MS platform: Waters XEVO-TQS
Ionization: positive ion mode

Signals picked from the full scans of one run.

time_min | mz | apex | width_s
2.59 | 279.010 | 4.0e6 | 13
2.59 | 133.783 | 3.6e6 | 13
2.59 | 95.380 | 3.4e6 | 15
2.59 | 149.784 | 3.1e6 | 4
2.61 | 199.516 | 4.5e6 | 8
2.61 | 161.305 | 4.5e6 | 46
2.61 | 198.876 | 4.4e6 | 34
2.61 | 278.818 | 3.8e6 | 34
2.61 | 134.039 | 3.5e6 | 28
2.61 | 176.474 | 3.5e6 | 27
2.62 | 116.117 | 3.9e6 | 85
2.62 | 199.068 | 3.6e6 | 13
2.62 | 140.567 | 3.3e6 | 7
2.64 | 110.485 | 6.1e6 | 15
2.64 | 123.670 | 4.0e6 | 45
2.64 | 74.322 | 3.7e6 | 7
2.64 | 103.892 | 3.5e6 | 9
2.64 | 127.766 | 3.0e6 | 11
2.66 | 111.317 | 5.4e6 | 18
2.66 | 128.086 | 4.7e6 | 22
2.66 | 127.958 | 4.3e6 | 10
2.66 | 180.378 | 4.0e6 | 33
2.66 | 61.073 | 3.7e6 | 7
2.66 | 143.639 | 3.7e6 | 9
2.66 | 200.220 | 3.5e6 | 5
2.66 | 98.324 | 3.3e6 | 25
2.67 | 238.943 | 5.5e6 | 5
2.67 | 239.071 | 5.5e6 | 4
2.67 | 115.797 | 3.7e6 | 25
2.67 | 239.135 | 3.6e6 | 5
2.67 | 198.812 | 3.6e6 | 9
2.67 | 143.703 | 3.5e6 | 11
2.67 | 239.007 | 3.5e6 | 6
2.69 | 133.847 | 5.5e6 | 8
2.69 | 238.879 | 5.3e6 | 5
2.69 | 133.527 | 3.5e6 | 8
2.71 | 115.733 | 4.5e6 | 11
2.71 | 199.004 | 3.2e6 | 14
2.72 | 199.708 | 6.0e6 | 172
2.72 | 177.178 | 5.1e6 | 104
2.72 | 123.862 | 4.6e6 | 56
2.72 | 157.337 | 4.1e6 | 46
2.72 | 60.369 | 3.7e6 | 24
2.74 | 117.461 | 4.5e6 | 24
2.74 | 124.182 | 4.3e6 | 15
2.74 | 116.373 | 3.8e6 | 48
2.74 | 101.844 | 3.1e6 | 7
2.76 | 97.236 | 5.5e6 | 228
2.76 | 119.190 | 4.4e6 | 9
2.76 | 193.755 | 4.2e6 | 9
2.76 | 145.240 | 3.4e6 | 23
2.76 | 112.853 | 3.2e6 | 10
2.76 | 283.043 | 3.1e6 | 6
2.76 | 102.036 | 3.1e6 | 16
2.76 | 101.716 | 3.0e6 | 9
2.76 | 227.038 | 3.0e6 | 11
2.76 | 133.591 | 2.9e6 | 13
2.76 | 226.974 | 2.8e6 | 9
2.77 | 149.976 | 3.8e6 | 8
2.79 | 269.410 | 9.4e6 | 6
2.79 | 136.791 | 4.8e6 | 5
2.81 | 136.407 | 8.0e6 | 4
2.81 | 269.602 | 6.6e6 | 6
2.81 | 269.794 | 6.2e6 | 5
2.81 | 136.919 | 5.1e6 | 4
2.81 | 127.830 | 4.6e6 | 64
2.81 | 270.178 | 4.4e6 | 6
2.81 | 136.471 | 4.2e6 | 4
2.81 | 137.175 | 3.9e6 | 7
2.81 | 149.656 | 3.9e6 | 25
2.81 | 118.998 | 3.9e6 | 9
2.81 | 118.870 | 3.6e6 | 6
2.81 | 99.924 | 3.4e6 | 10
2.81 | 145.304 | 3.2e6 | 10
2.81 | 194.140 | 3.0e6 | 11
2.82 | 269.858 | 7.0e6 | 6
2.82 | 270.050 | 6.3e6 | 5
2.82 | 269.538 | 6.1e6 | 5
2.82 | 270.114 | 5.9e6 | 4
2.82 | 269.986 | 5.8e6 | 5
2.82 | 137.047 | 5.2e6 | 4
2.82 | 119.126 | 4.9e6 | 4
2.82 | 279.010 | 4.3e6 | 33
2.82 | 119.062 | 3.8e6 | 10
2.82 | 143.127 | 3.7e6 | 7
2.82 | 133.719 | 3.3e6 | 16
2.82 | 143.191 | 3.0e6 | 11
2.84 | 269.922 | 5.4e6 | 7
2.84 | 278.946 | 4.1e6 | 22
2.84 | 115.733 | 3.6e6 | 8
2.84 | 161.497 | 3.6e6 | 18
2.84 | 101.780 | 3.0e6 | 6
2.84 | 282.851 | 2.9e6 | 7
2.86 | 161.241 | 4.8e6 | 108
2.86 | 118.165 | 4.2e6 | 44
2.86 | 149.912 | 3.8e6 | 15
2.86 | 121.302 | 3.8e6 | 11
2.86 | 98.324 | 3.5e6 | 12
2.86 | 104.084 | 3.3e6 | 9
2.87 | 177.242 | 4.0e6 | 18
